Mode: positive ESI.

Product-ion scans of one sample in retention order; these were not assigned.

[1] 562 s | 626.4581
peak_mz	RelativeIntensity
624.4110	0.040
624.0325	0.251
623.6560	0.032
623.0327	1.000
622.0432	0.035
541.0094	0.057
291.2166	0.037
247.9303	0.032
245.9355	0.037
233.1732	0.063
195.1450	0.038
175.1310	0.113
166.1288	0.065
137.1062	0.092
117.0903	0.075
115.0749	0.091
108.0849	0.082
87.0437	0.062

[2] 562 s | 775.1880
peak_mz	RelativeIntensity
775.1889	1.000
773.5860	0.056
773.5414	0.076
773.2031	0.073
771.5276	0.042
753.6398	0.047
753.5893	0.045
726.4669	0.061
721.1692	0.046
697.4694	0.047
678.4355	0.042
262.2550	0.040
240.1674	0.039
175.1378	0.060
157.1223	0.062
117.0909	0.058
101.1019	0.061
99.0799	0.060

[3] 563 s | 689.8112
peak_mz	RelativeIntensity
687.7878	0.395
687.4635	0.550
687.1241	0.542
686.7884	0.722
679.4562	0.395
547.3613	0.388
438.2798	0.343
409.2701	0.401
402.7559	0.324
375.2333	0.361
273.1861	0.395
267.1743	0.370
233.1722	0.535
186.1240	0.462
175.1350	0.538
166.1285	0.480
117.0906	1.000
99.0798	0.981

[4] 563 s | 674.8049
peak_mz	RelativeIntensity
672.7836	0.465
672.4442	0.943
672.1179	0.413
621.4280	0.318
460.3047	0.424
447.2966	0.296
438.2861	0.353
409.2617	0.310
389.2512	0.288
267.1767	0.364
247.8303	0.592
233.1729	0.541
175.1348	0.780
157.1210	0.307
137.1052	0.370
117.0906	1.000
99.0799	0.861
87.0443	0.353

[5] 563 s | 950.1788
peak_mz	RelativeIntensity
946.1402	0.759
945.6411	0.429
853.5773	0.606
795.5392	0.510
737.5027	0.582
680.4596	0.488
679.4646	0.886
621.4172	0.584
563.3759	0.446
505.3446	0.424
447.2905	0.582
302.2088	0.770
273.1867	1.000
244.1649	0.945
215.1450	0.449
186.1233	0.471
175.1331	0.609
117.0923	0.828

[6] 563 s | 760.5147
peak_mz	RelativeIntensity
760.5131	1.000
758.9816	0.037
758.8608	0.042
757.1702	0.046
757.0263	0.057
756.5117	0.037
756.4832	0.037
711.4750	0.047
706.4768	0.035
291.2140	0.039
255.1984	0.038
233.1777	0.044
175.1311	0.111
137.1105	0.055
117.0886	0.059
103.0737	0.038
101.0960	0.037
99.0818	0.077

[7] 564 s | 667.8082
peak_mz	RelativeIntensity
664.4501	0.411
664.1198	1.000
663.4575	0.352
648.1144	0.400
563.3838	0.315
447.2928	0.415
433.2892	0.248
302.2174	0.248
233.1760	0.319
215.1465	0.745
195.8050	0.252
195.1483	0.337
175.1332	0.956
166.1300	0.604
137.1059	0.252
117.0917	0.945
115.0749	0.749
99.0794	0.537

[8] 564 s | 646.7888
peak_mz	RelativeIntensity
644.4338	0.594
563.3818	0.753
505.3251	0.570
447.2946	0.696
389.2502	0.985
291.2209	0.488
267.1774	0.469
253.8508	0.546
233.1744	0.512
195.1466	0.526
186.1248	1.000
175.1338	0.826
157.1242	0.517
117.0903	0.792
115.0743	0.618
108.0855	0.662
87.0443	0.507
81.0290	0.420

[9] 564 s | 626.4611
peak_mz	RelativeIntensity
624.0314	0.338
623.7509	0.042
623.4235	0.039
623.0330	1.000
622.0245	0.044
559.0278	0.042
541.0079	0.116
394.9731	0.046
247.9293	0.054
233.1726	0.073
175.1332	0.153
166.1277	0.061
157.1204	0.037
137.1076	0.040
117.0903	0.152
115.0750	0.078
108.0859	0.178
99.0800	0.041

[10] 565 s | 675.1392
peak_mz	RelativeIntensity
672.7816	0.359
672.4515	0.450
672.1099	0.417
489.8218	0.205
489.3264	0.230
467.3081	0.245
460.2981	0.227
380.2424	0.325
233.1754	0.217
186.1241	0.313
175.1334	0.628
157.1201	0.313
137.1063	0.360
117.0903	1.000
115.0741	0.212
101.0948	0.250
99.0789	0.229
87.0440	0.195

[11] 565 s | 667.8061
peak_mz	RelativeIntensity
664.1121	0.837
648.4455	0.463
648.1104	0.397
608.4113	0.327
447.2930	0.401
389.2513	0.346
244.1652	0.358
229.8242	0.331
224.1693	0.311
204.1559	0.416
175.1295	0.747
157.1219	0.385
143.1052	0.354
117.0905	0.965
115.0749	0.370
108.0841	1.000
101.1000	0.374
99.0812	0.444

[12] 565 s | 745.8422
peak_mz	RelativeIntensity
745.8391	1.000
744.1849	0.071
743.8517	0.049
743.5558	0.042
742.5223	0.091
742.1707	0.059
741.8264	0.122
726.8352	0.040
697.1620	0.060
638.4337	0.042
511.3302	0.050
506.3265	0.044
477.3044	0.039
273.1890	0.050
255.1563	0.041
233.1739	0.056
117.0897	0.085
108.0826	0.072

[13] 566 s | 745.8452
peak_mz	RelativeIntensity
745.8354	1.000
744.1574	0.031
743.5413	0.040
742.0327	0.061
741.5048	0.033
737.5209	0.033
505.3370	0.048
361.2235	0.038
291.2125	0.033
273.1856	0.033
233.1773	0.043
186.1281	0.036
175.1401	0.032
165.0845	0.046
117.0911	0.062
108.0851	0.078
99.0805	0.036
87.0424	0.035

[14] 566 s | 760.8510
peak_mz	RelativeIntensity
760.8492	1.000
759.1902	0.057
758.8439	0.069
758.5945	0.034
758.5237	0.151
757.5071	0.081
757.0059	0.033
712.1483	0.039
711.8161	0.034
711.4805	0.033
547.3723	0.031
505.3985	0.036
445.2740	0.039
302.2099	0.036
175.1332	0.064
157.1216	0.054
117.0888	0.049
99.0813	0.049

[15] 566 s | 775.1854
peak_mz	RelativeIntensity
775.1899	1.000
773.5366	0.102
773.2010	0.066
772.5381	0.044
753.6002	0.030
716.8334	0.064
716.4861	0.027
592.5510	0.026
375.2448	0.034
283.1830	0.027
233.1757	0.037
195.1452	0.026
175.1366	0.039
137.1109	0.027
117.0895	0.068
108.0844	0.041
101.0938	0.028
87.0443	0.041

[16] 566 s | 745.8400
peak_mz	RelativeIntensity
745.8383	1.000
744.1749	0.049
743.8418	0.059
742.1521	0.036
741.8380	0.043
737.4966	0.041
697.1407	0.047
279.1987	0.041
247.8323	0.037
233.1732	0.064
186.1252	0.038
161.1227	0.051
157.1197	0.036
137.1075	0.088
117.0906	0.091
115.0746	0.038
89.0599	0.040
87.0424	0.037

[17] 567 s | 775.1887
peak_mz	RelativeIntensity
775.1875	1.000
773.5392	0.077
773.2056	0.065
771.1409	0.036
721.1497	0.051
716.8383	0.060
716.4795	0.044
682.1216	0.044
505.3328	0.040
264.1743	0.042
262.2535	0.041
250.2615	0.036
233.1754	0.034
175.1309	0.057
115.0737	0.043
108.0867	0.055
103.0750	0.034
87.0440	0.046

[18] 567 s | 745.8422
peak_mz	RelativeIntensity
745.8376	1.000
744.1785	0.061
743.8550	0.029
743.5576	0.038
743.5153	0.032
742.5251	0.033
741.8439	0.028
696.7934	0.024
505.3434	0.022
291.2130	0.019
281.8507	0.024
244.1638	0.026
235.1595	0.019
175.1316	0.037
137.1071	0.046
117.0901	0.057
99.0790	0.050
87.0413	0.022

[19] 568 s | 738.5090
peak_mz	RelativeIntensity
736.4839	0.188
736.1587	0.264
735.8274	0.199
735.4913	0.433
735.0100	0.152
683.1344	0.262
682.7953	0.712
682.4663	1.000
682.1253	0.702
679.4550	0.230
475.7964	0.129
475.3045	0.184
447.3029	0.150
407.3100	0.131
388.2481	0.271
361.2242	0.131
233.1757	0.142
175.1358	0.266

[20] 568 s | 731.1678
peak_mz	RelativeIntensity
731.1631	1.000
729.5211	0.063
728.8377	0.024
727.4913	0.031
563.3705	0.024
505.3334	0.037
347.2185	0.023
233.1753	0.068
175.1352	0.069
172.1062	0.026
166.1290	0.071
137.1016	0.029
117.0912	0.038
115.0741	0.059
108.0889	0.040
99.0795	0.032
87.0422	0.028
81.0304	0.023

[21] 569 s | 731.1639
peak_mz	RelativeIntensity
731.1649	1.000
729.5118	0.112
728.8215	0.040
728.4910	0.031
682.4666	0.066
682.1293	0.050
505.3337	0.034
445.2815	0.036
389.2451	0.036
281.8448	0.034
233.1749	0.040
224.1670	0.030
175.1330	0.071
166.1258	0.057
117.0899	0.081
101.0914	0.034
99.0793	0.048
89.0593	0.034

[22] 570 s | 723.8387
peak_mz	RelativeIntensity
721.1453	1.000
720.8174	0.428
668.1199	0.754
667.7806	0.710
667.4554	0.980
666.7842	0.567
475.7991	0.361
467.3019	0.345
460.8152	0.337
447.2894	0.353
424.2701	0.401
330.8874	0.405
301.2014	0.385
248.1663	0.528
157.1254	0.556
117.0900	0.889
115.0733	0.377
99.0813	0.556

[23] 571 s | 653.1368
peak_mz	RelativeIntensity
649.4456	0.289
563.3756	0.248
447.2939	0.334
273.1898	0.282
233.1755	0.682
215.1541	0.456
196.1396	0.265
195.8038	0.546
195.1472	0.366
175.1327	0.783
166.1273	0.606
157.1217	0.265
137.1056	0.759
117.0901	1.000
115.0747	0.366
108.0855	0.741
99.0804	0.466
81.0309	0.226

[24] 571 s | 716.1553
peak_mz	RelativeIntensity
716.1537	1.000
712.8134	0.047
712.4796	0.060
712.1494	0.074
711.8181	0.069
679.4558	0.039
667.7981	0.050
272.1739	0.042
233.1756	0.049
215.1487	0.058
196.1406	0.046
195.1539	0.050
166.1237	0.048
117.0898	0.219
115.0764	0.040
101.0948	0.051
99.0795	0.060
87.0439	0.052

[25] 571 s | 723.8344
peak_mz	RelativeIntensity
722.1499	0.281
721.8196	0.435
721.4813	0.344
720.8096	0.420
668.7934	0.350
668.4582	0.448
668.1203	0.820
667.7908	1.000
667.4517	0.685
446.2922	0.331
438.2900	0.341
417.2657	0.293
302.2092	0.300
175.1328	0.319
157.1230	0.495
117.0894	0.593
99.0778	0.360
81.0308	0.297

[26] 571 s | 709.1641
peak_mz	RelativeIntensity
707.4690	0.264
707.1397	0.458
706.8033	1.000
706.4720	0.742
706.1320	0.829
667.4421	0.287
563.3837	0.244
438.7885	0.362
331.2169	0.264
315.8698	0.249
273.1992	0.188
247.8298	0.255
206.1446	0.342
185.1167	0.217
175.1303	0.278
117.0929	0.545
99.0827	0.281
87.0416	0.446

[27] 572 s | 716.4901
peak_mz	RelativeIntensity
716.4858	1.000
714.8284	0.037
714.5026	0.025
696.8091	0.025
667.7809	0.043
521.3385	0.023
389.2528	0.039
291.2252	0.026
244.1720	0.025
233.1754	0.067
215.1489	0.026
175.1321	0.061
166.1286	0.059
137.1051	0.038
117.0918	0.066
115.0743	0.031
108.0849	0.097
99.0806	0.050

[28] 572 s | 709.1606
peak_mz	RelativeIntensity
707.4892	0.259
707.1433	0.306
706.8085	0.796
706.4744	1.000
706.1305	0.561
563.3784	0.279
540.3551	0.306
487.3295	0.262
447.2920	0.473
409.2570	0.272
313.1963	0.282
273.1822	0.398
233.1711	0.326
215.1412	0.282
175.1318	0.602
166.1326	0.275
117.0917	0.670
99.0801	0.493

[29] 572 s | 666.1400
peak_mz	RelativeIntensity
663.4624	0.567
663.1079	0.625
621.4264	0.632
619.4100	0.375
563.3721	0.378
505.3316	0.502
467.3047	0.437
447.2910	0.423
429.2790	0.347
389.2543	0.361
273.1877	0.481
233.1756	0.763
186.1240	0.632
175.1318	0.608
166.1306	0.653
117.0911	1.000
108.0855	0.440
101.0972	0.474

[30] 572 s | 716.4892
peak_mz	RelativeIntensity
716.4872	1.000
714.8447	0.033
714.4982	0.035
712.8176	0.022
505.3333	0.030
331.2222	0.018
302.2096	0.024
291.2095	0.016
233.1752	0.043
215.1451	0.032
195.1506	0.023
186.1222	0.017
175.1315	0.039
166.1257	0.025
117.0885	0.051
115.0739	0.025
108.0864	0.064
99.0784	0.029

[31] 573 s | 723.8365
peak_mz	RelativeIntensity
721.8142	0.135
721.4753	0.232
721.1396	0.197
720.8008	0.128
668.4512	0.145
668.1263	0.396
667.7900	1.000
667.4548	0.715
525.3549	0.118
447.2910	0.209
446.2866	0.205
388.2459	0.132
330.8864	0.124
233.1793	0.129
186.1253	0.150
175.1312	0.237
117.0891	0.278
99.0769	0.124

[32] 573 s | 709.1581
peak_mz	RelativeIntensity
707.4757	0.385
707.1497	0.561
706.8051	1.000
706.4634	0.924
706.1338	0.740
705.5095	0.324
679.4626	0.355
505.3340	0.569
496.3331	0.439
467.3026	0.401
431.2783	0.374
277.1790	0.363
247.8297	0.370
243.1620	0.542
233.1741	0.447
157.1242	0.454
117.0908	0.756
99.0799	0.412

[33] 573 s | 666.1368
peak_mz	RelativeIntensity
663.1095	0.888
621.4185	0.502
505.3363	0.749
467.3111	0.513
447.2937	0.543
389.2502	0.427
273.1895	0.397
267.1769	0.682
247.8296	0.446
233.1748	0.869
215.1512	0.442
186.1234	0.427
175.1328	0.794
166.1286	0.476
137.1060	0.787
117.0902	1.000
108.0844	0.498
99.0799	0.798

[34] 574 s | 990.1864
peak_mz	RelativeIntensity
990.1893	1.000
988.6855	0.147
988.2094	0.022
987.7213	0.048
987.2151	0.046
987.0779	0.012
982.7961	0.012
803.8645	0.014
772.2080	0.013
738.5245	0.012
737.4963	0.022
677.4396	0.016
621.4067	0.013
503.3203	0.012
409.2636	0.013
292.2188	0.012
175.1277	0.019
87.0447	0.012

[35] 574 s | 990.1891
peak_mz	RelativeIntensity
990.1869	1.000
988.6824	0.099
988.1867	0.012
987.7094	0.056
986.7026	0.012
986.1712	0.008
942.0275	0.008
911.6315	0.008
886.6312	0.008
714.9321	0.008
563.3708	0.008
331.2150	0.008
264.1877	0.009
233.1806	0.008
157.1230	0.012
117.0904	0.010
101.0970	0.010
99.0864	0.008

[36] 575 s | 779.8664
peak_mz	RelativeIntensity
779.8605	1.000
778.2728	0.040
777.8715	0.080
776.5239	0.037
776.1860	0.089
775.8676	0.101
725.4707	0.057
667.4556	0.039
602.3829	0.045
563.3638	0.038
463.2962	0.042
376.9423	0.035
360.2328	0.044
304.7321	0.036
273.2147	0.041
117.0916	0.055
101.0947	0.040
87.0434	0.037

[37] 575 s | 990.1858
peak_mz	RelativeIntensity
990.1873	1.000
988.6826	0.086
988.2130	0.031
987.7112	0.028
987.2029	0.023
985.6561	0.012
979.1879	0.018
958.3752	0.010
944.0590	0.010
851.5804	0.011
806.6851	0.009
795.5373	0.014
719.4875	0.010
668.1298	0.009
667.4649	0.011
621.4233	0.019
363.2623	0.012
197.1462	0.010

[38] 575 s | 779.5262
peak_mz	RelativeIntensity
779.5259	1.000
777.8738	0.044
777.5594	0.066
777.2636	0.078
777.0557	0.074
776.5618	0.060
775.8541	0.266
775.5254	0.226
773.8248	0.049
727.1790	0.050
702.4792	0.063
682.8335	0.060
667.7822	0.050
526.3343	0.049
477.3057	0.047
463.2796	0.056
117.0915	0.063
115.0765	0.078

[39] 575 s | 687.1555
peak_mz	RelativeIntensity
685.4432	0.688
683.7970	0.433
683.4641	1.000
683.1281	0.189
682.7874	0.232
668.1169	0.198
667.7872	0.576
563.3734	0.223
324.2173	0.180
267.1798	0.180
233.1739	0.328
195.8048	0.245
176.1394	0.186
159.1174	0.204
137.1049	0.173
117.0893	0.229
115.0751	0.276
99.0801	0.223

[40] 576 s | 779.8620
peak_mz	RelativeIntensity
779.8608	1.000
778.2254	0.051
777.8786	0.098
777.5737	0.044
777.2244	0.063
775.8531	0.093
775.5474	0.039
741.2784	0.049
731.4980	0.050
731.1678	0.043
725.4813	0.042
584.3750	0.036
569.8651	0.037
331.2095	0.036
306.2086	0.036
175.1320	0.068
173.0795	0.049
117.0918	0.079

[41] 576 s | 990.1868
peak_mz	RelativeIntensity
990.1893	1.000
988.6816	0.071
988.2165	0.015
988.1633	0.008
987.7140	0.023
987.2111	0.040
987.1411	0.010
986.9639	0.009
971.2131	0.008
911.6214	0.009
853.6021	0.009
777.5402	0.009
737.5025	0.015
701.5128	0.009
679.4503	0.012
505.3392	0.011
233.1763	0.012
101.0938	0.008

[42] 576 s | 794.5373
peak_mz	RelativeIntensity
794.5335	1.000
792.5563	0.072
791.5673	0.062
790.8621	0.030
786.5397	0.041
741.5042	0.028
740.1579	0.044
735.5008	0.038
731.4858	0.040
570.3812	0.030
409.2831	0.028
379.2687	0.032
359.9034	0.027
291.7195	0.033
233.1789	0.054
214.1441	0.037
186.1229	0.065
117.0939	0.040

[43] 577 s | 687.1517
peak_mz	RelativeIntensity
685.4435	0.399
683.8109	0.610
683.4706	0.713
683.1323	0.403
679.4567	0.390
668.1263	0.695
667.7894	0.803
667.4623	0.623
389.2555	0.430
233.1705	0.444
215.1478	0.749
195.1487	0.421
175.1319	0.399
166.1277	0.484
157.1210	0.587
117.0881	0.610
115.0725	1.000
87.0434	0.435

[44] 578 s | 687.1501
peak_mz	RelativeIntensity
685.4267	0.465
683.4680	0.957
667.7885	0.731
667.4487	1.000
621.4171	0.390
505.3234	0.338
273.1876	0.338
243.1582	0.311
233.1734	0.683
186.1264	0.396
175.1320	0.982
166.1271	0.507
157.1255	0.691
117.0900	0.909
108.0859	0.302
99.0797	0.586
87.0415	0.459
81.0307	0.320

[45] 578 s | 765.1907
peak_mz	RelativeIntensity
765.1854	1.000
763.5613	0.061
763.4999	0.049
762.9998	0.041
762.5258	0.040
761.5233	0.061
760.8350	0.045
746.1537	0.043
723.4660	0.048
716.4936	0.051
716.1526	0.078
505.3323	0.038
375.2429	0.044
361.2217	0.040
295.2096	0.041
293.8727	0.040
175.1314	0.039
117.0930	0.066

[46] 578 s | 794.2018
peak_mz	RelativeIntensity
794.2014	1.000
792.5520	0.134
791.8713	0.052
789.8585	0.058
745.8315	0.040
735.8290	0.056
731.1675	0.051
682.4847	0.054
677.4308	0.054
419.2526	0.045
262.1988	0.060
257.8397	0.046
157.1199	0.060
130.0967	0.039
117.0860	0.100
101.0952	0.055
99.0783	0.064
87.0449	0.049

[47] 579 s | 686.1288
peak_mz	RelativeIntensity
686.1298	0.688
683.4681	0.193
683.1354	0.483
682.7974	1.000
682.4632	0.787
682.1240	0.091
667.7866	0.091
667.4538	0.121
563.3765	0.192
505.3384	0.086
235.1628	0.093
233.1762	0.088
186.1260	0.090
175.1320	0.127
166.1264	0.115
117.0893	0.138
108.0849	0.181
99.0798	0.157

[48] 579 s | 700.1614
peak_mz	RelativeIntensity
697.8067	0.331
697.4844	0.748
697.1379	1.000
696.8177	0.420
696.4764	0.297
505.3359	0.369
448.2933	0.304
447.3023	0.287
438.2870	0.252
429.2898	0.266
273.1898	0.334
233.1729	0.311
175.1342	0.587
157.1229	0.334
137.1063	0.341
117.0908	0.420
115.0770	0.471
108.0847	0.457

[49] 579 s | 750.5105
peak_mz	RelativeIntensity
750.5084	1.000
748.8451	0.057
748.5295	0.061
747.1650	0.045
746.8425	0.057
746.5052	0.084
730.8375	0.037
720.8377	0.035
447.2978	0.053
313.2024	0.040
247.8284	0.044
233.1702	0.048
215.1461	0.033
186.1252	0.033
175.1349	0.064
173.1224	0.036
101.0965	0.033
87.0432	0.032

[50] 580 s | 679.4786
peak_mz	RelativeIntensity
677.7908	0.430
677.4550	0.959
677.1173	0.906
676.7804	0.803
525.8339	0.320
525.3494	0.353
447.2922	0.504
409.2687	0.705
380.2442	0.562
248.1658	0.590
247.8324	0.500
233.1759	0.558
215.1647	0.340
175.1341	0.430
157.1235	0.496
117.0901	1.000
115.0774	0.430
99.0799	0.475

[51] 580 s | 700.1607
peak_mz	RelativeIntensity
697.9899	0.377
697.4877	1.000
697.1394	0.515
696.7969	0.639
563.3731	0.308
505.3379	0.508
447.2943	0.420
267.1766	0.279
233.1785	0.544
215.1507	0.669
195.1478	0.249
175.1337	0.426
166.1270	0.338
157.1172	0.452
117.0892	0.590
108.0861	0.508
99.0801	0.377
87.0421	0.308

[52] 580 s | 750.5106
peak_mz	RelativeIntensity
750.5098	1.000
748.8588	0.064
748.5307	0.064
747.5275	0.055
747.1752	0.028
746.8361	0.046
746.5007	0.069
737.5057	0.026
665.4681	0.031
540.3627	0.026
460.7945	0.027
315.8756	0.026
214.1331	0.026
175.1324	0.036
130.0971	0.028
103.0749	0.038
101.0984	0.032
99.0789	0.035

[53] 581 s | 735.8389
peak_mz	RelativeIntensity
735.8323	1.000
733.5054	0.096
732.5109	0.098
732.1658	0.186
731.8292	0.092
682.7970	0.060
682.1188	0.098
680.4633	0.052
313.2034	0.057
301.1964	0.053
233.1708	0.074
216.1348	0.049
215.1459	0.066
175.1340	0.145
117.0933	0.127
115.0751	0.055
108.0839	0.047
99.0815	0.060

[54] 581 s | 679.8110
peak_mz	RelativeIntensity
678.1205	0.367
677.7951	0.621
677.4534	0.962
677.1212	0.837
676.7844	0.573
467.8097	0.593
447.2993	0.535
438.2870	0.570
409.2712	0.774
325.2221	0.385
267.1731	0.457
247.8317	0.445
244.1645	0.397
175.1322	0.890
117.0905	1.000
115.0763	0.417
108.0860	0.482
101.0970	0.447

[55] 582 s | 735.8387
peak_mz	RelativeIntensity
735.8318	1.000
734.1879	0.048
734.1372	0.041
733.5110	0.054
732.9873	0.049
732.5109	0.102
732.1572	0.077
731.8385	0.086
731.4828	0.057
569.3830	0.045
247.8297	0.039
215.1447	0.041
186.1240	0.048
175.1295	0.067
166.1276	0.058
117.0907	0.073
103.0763	0.052
99.0806	0.044

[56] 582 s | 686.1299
peak_mz	RelativeIntensity
686.1282	1.000
682.8080	0.121
682.4654	0.335
679.4606	0.095
563.3776	0.121
447.2970	0.086
363.9101	0.078
273.1887	0.094
233.1755	0.170
215.1543	0.098
195.8042	0.117
175.1316	0.093
166.1273	0.102
137.1065	0.111
117.0901	0.228
115.0765	0.117
108.0830	0.086
99.0818	0.117

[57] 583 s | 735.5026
peak_mz	RelativeIntensity
735.4982	1.000
733.8499	0.057
732.8069	0.044
732.5583	0.044
732.1561	0.116
731.8247	0.143
731.4985	0.107
687.1274	0.056
677.1381	0.042
505.3331	0.067
427.2831	0.045
359.2364	0.041
313.2076	0.042
273.1877	0.050
130.1012	0.044
117.0919	0.082
108.0852	0.044
99.0852	0.044

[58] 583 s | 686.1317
peak_mz	RelativeIntensity
686.1324	1.000
683.1379	0.114
682.8030	0.163
682.7095	0.082
682.4692	0.337
679.4670	0.084
621.4223	0.141
563.3765	0.117
491.3210	0.078
291.2193	0.079
233.1753	0.090
215.1510	0.138
195.8033	0.109
175.1321	0.074
166.1290	0.138
117.0904	0.116
108.0834	0.137
81.0328	0.109

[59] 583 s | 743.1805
peak_mz	RelativeIntensity
741.5001	0.239
740.4892	0.337
740.1504	0.433
739.8399	0.173
687.8163	0.321
687.4685	0.490
687.1339	1.000
686.7963	0.754
686.4706	0.185
686.1421	0.171
591.3946	0.157
424.2708	0.262
350.2331	0.196
335.2229	0.153
291.8563	0.159
215.1456	0.194
117.0901	0.260
115.0734	0.241

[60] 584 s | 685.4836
peak_mz	RelativeIntensity
683.1506	0.171
682.7944	0.187
682.4658	1.000
682.1288	0.642
681.9551	0.179
679.4573	0.285
563.3766	0.262
505.3370	0.311
344.8969	0.201
267.1785	0.238
244.1677	0.193
233.1762	0.211
206.1394	0.242
186.1238	0.213
157.1206	0.220
137.1069	0.346
117.0895	0.311
99.0818	0.199

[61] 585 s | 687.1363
peak_mz	RelativeIntensity
687.1350	1.000
685.4906	0.018
685.4482	0.021
679.4662	0.014
621.4170	0.019
447.2958	0.014
247.8267	0.011
244.1689	0.015
233.1745	0.015
215.1468	0.015
186.1266	0.012
175.1301	0.016
166.1287	0.016
137.1076	0.015
117.0913	0.031
115.0745	0.019
99.0795	0.019
81.0314	0.015

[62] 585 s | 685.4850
peak_mz	RelativeIntensity
685.4915	0.624
683.1373	0.741
682.8001	0.899
682.4603	1.000
679.4609	0.515
563.3773	0.875
447.2907	0.444
438.2913	0.795
409.2703	0.603
389.2560	0.598
380.2512	0.531
325.2170	0.402
273.1836	0.607
233.1721	0.464
195.1509	0.452
175.1352	0.657
117.0905	0.917
99.0801	0.674

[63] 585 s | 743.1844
peak_mz	RelativeIntensity
741.4813	0.436
741.1638	0.232
740.8361	0.394
740.5146	0.385
740.1694	0.304
687.7994	0.659
687.4650	0.701
687.1301	0.774
686.8010	1.000
686.1338	0.257
475.3075	0.249
460.3044	0.251
447.2963	0.262
349.9047	0.277
257.8376	0.268
157.1235	0.243
101.0935	0.251
99.0799	0.260

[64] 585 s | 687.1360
peak_mz	RelativeIntensity
687.1367	1.000
685.4465	0.016
679.4570	0.014
621.4185	0.013
505.3351	0.018
438.2854	0.010
344.9021	0.011
325.2183	0.018
267.1767	0.014
247.8305	0.013
244.1649	0.012
215.1453	0.012
195.1516	0.013
186.1249	0.010
175.1337	0.014
166.1287	0.021
117.0905	0.024
108.0852	0.011

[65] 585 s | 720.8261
peak_mz	RelativeIntensity
720.8270	1.000
718.7272	0.076
718.5021	0.104
718.1441	0.084
717.4904	0.252
717.1477	0.462
716.8235	0.269
702.1406	0.113
701.8193	0.150
701.4739	0.175
563.3690	0.068
466.2931	0.074
380.2423	0.076
244.1663	0.080
137.1063	0.095
117.0883	0.106
108.0863	0.088
101.0964	0.086

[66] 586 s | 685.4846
peak_mz	RelativeIntensity
682.8030	1.000
682.4688	0.808
682.1199	0.393
680.4617	0.353
679.4576	0.991
622.4254	0.330
563.3693	0.424
525.3449	0.344
505.3374	0.625
467.3052	0.339
447.2889	0.379
389.2480	0.562
244.1652	0.384
233.1744	0.540
215.1460	0.536
157.1234	0.366
117.0915	0.638
108.0864	0.433

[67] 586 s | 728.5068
peak_mz	RelativeIntensity
726.5182	0.329
726.4745	0.583
726.1542	0.637
725.8187	1.000
725.4836	0.523
725.1540	0.270
686.8085	0.401
621.4166	0.354
467.3121	0.338
466.3186	0.405
453.2874	0.333
438.2904	0.405
431.7884	0.266
431.2806	0.409
409.2608	0.359
272.1694	0.257
186.1227	0.388
175.1316	0.371

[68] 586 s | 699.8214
peak_mz	RelativeIntensity
697.9933	0.735
697.5016	0.646
696.9582	0.442
696.7776	0.298
696.7025	0.414
696.4494	0.400
696.1392	0.674
694.8206	0.302
679.4576	0.451
679.4189	0.298
445.2858	0.293
305.8719	0.582
302.2022	0.293
186.1240	0.488
137.1083	0.335
117.0893	1.000
101.0948	0.595
81.0316	0.386

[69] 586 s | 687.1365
peak_mz	RelativeIntensity
687.1363	1.000
685.4816	0.019
679.4572	0.010
563.3831	0.011
505.3371	0.015
447.2898	0.012
438.2884	0.014
267.1790	0.010
244.1643	0.012
206.1384	0.012
175.1348	0.014
166.1272	0.010
157.1233	0.011
137.1069	0.013
117.0904	0.017
115.0738	0.011
99.0802	0.015
81.0299	0.011

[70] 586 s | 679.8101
peak_mz	RelativeIntensity
677.1208	1.000
676.7893	0.725
554.3697	0.490
545.3668	0.450
496.3304	0.822
467.8075	0.586
467.3068	0.891
447.2927	0.444
438.2865	0.882
409.7621	0.559
409.2654	0.677
389.2474	0.432
273.1902	0.459
267.1754	0.797
247.8297	0.970
186.1214	0.559
117.0899	0.776
99.0793	0.447

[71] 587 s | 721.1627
peak_mz	RelativeIntensity
721.1608	1.000
719.5042	0.133
719.1711	0.055
718.9905	0.041
717.8227	0.041
717.5161	0.083
717.1674	0.084
702.1450	0.052
701.8152	0.110
701.4681	0.095
686.8275	0.042
679.4518	0.051
667.7892	0.062
667.4417	0.042
467.3060	0.043
438.2878	0.041
380.2604	0.042
175.1306	0.080

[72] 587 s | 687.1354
peak_mz	RelativeIntensity
687.1366	1.000
685.4828	0.022
685.4398	0.016
685.1474	0.019
679.4604	0.013
621.4194	0.011
563.3829	0.007
525.3503	0.008
447.2982	0.012
438.2885	0.011
305.8706	0.017
273.1860	0.012
267.1810	0.015
247.8311	0.013
175.1336	0.018
117.0914	0.014
101.0969	0.010
99.0802	0.016

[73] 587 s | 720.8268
peak_mz	RelativeIntensity
720.8250	1.000
718.8344	0.033
718.5015	0.037
717.4843	0.054
717.1525	0.160
716.8290	0.078
716.7797	0.035
701.8083	0.048
447.2932	0.057
233.1694	0.036
215.1435	0.033
186.1220	0.056
175.1305	0.036
157.1215	0.043
117.0880	0.076
115.0740	0.038
108.0874	0.036
99.0794	0.042

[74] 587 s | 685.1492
peak_mz	RelativeIntensity
685.1528	1.000
682.4587	0.522
682.1957	0.543
682.1229	0.620
679.4550	0.750
621.4189	0.908
447.2983	0.750
360.7554	0.500
331.2185	0.511
305.8738	0.473
244.1643	0.484
233.1764	0.669
186.1212	0.478
175.1288	0.685
157.1213	0.473
117.0902	0.978
99.0804	0.527
81.0311	0.506
